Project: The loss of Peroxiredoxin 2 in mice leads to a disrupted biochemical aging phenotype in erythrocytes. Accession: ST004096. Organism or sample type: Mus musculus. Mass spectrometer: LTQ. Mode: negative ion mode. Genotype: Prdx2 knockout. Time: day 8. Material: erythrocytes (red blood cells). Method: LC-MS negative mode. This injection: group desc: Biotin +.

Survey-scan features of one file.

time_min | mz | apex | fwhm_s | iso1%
3.50 | 301.0 | 2.5e3 | 16 | -
3.50 | 456.5 | 2.2e3 | 5 | 40
3.51 | 884.3 | 2.2e3 | 4 | -
3.51 | 442.7 | 1.6e3 | 5 | -
3.51 | 502.8 | 1.6e3 | 5 | -
3.51 | 294.2 | 1.8e3 | 4 | -
3.51 | 252.4 | 1.6e3 | 8 | -
3.52 | 144.3 | 8.1e3 | 9 | -
3.52 | 328.7 | 3.7e3 | 37 | -
3.52 | 441.6 | 1.7e3 | 5 | -
3.52 | 462.4 | 1.6e3 | 3 | -
3.53 | 314.4 | 2.0e3 | 3 | -
3.53 | 518.4 | 1.5e3 | 11 | -
3.53 | 216.2 | 1.4e3 | 5 | -
3.53 | 398.4 | 1.4e3 | 6 | -
3.54 | 313.2 | 5.6e3 | 2 | -
3.54 | 260.1 | 1.4e3 | 14 | -
3.54 | 250.3 | 2.6e3 | 6 | -
3.54 | 286.6 | 2.3e3 | 5 | -
3.54 | 401.0 | 1.9e3 | 21 | -
3.54 | 339.4 | 1.8e3 | 5 | -
3.54 | 514.6 | 1.3e3 | 6 | -
3.55 | 228.2 | 5.1e3 | 3 | -
3.55 | 479.2 | 2.0e3 | 5 | -
3.56 | 202.3 | 5.2e3 | 4 | -
3.56 | 440.6 | 3.1e3 | 7 | -
3.56 | 329.4 | 1.7e3 | 8 | -
3.56 | 412.5 | 1.6e3 | 6 | -
3.56 | 541.3 | 1.4e3 | 2 | -
3.56 | 436.8 | 1.3e3 | 4 | -
3.56 | 421.9 | 1.3e3 | 7 | -
3.57 | 365.3 | 2.2e3 | 4 | -
3.57 | 374.7 | 1.5e3 | 4 | -
3.57 | 477.4 | 1.3e3 | 4 | -
3.57 | 367.5 | 1.8e3 | 7 | -
3.57 | 258.3 | 1.7e3 | 17 | -
3.57 | 644.4 | 1.5e3 | 1 | -
3.57 | 496.5 | 1.4e3 | 8 | -
3.57 | 310.4 | 1.3e3 | 21 | -
3.57 | 296.5 | 1.3e3 | 3 | -
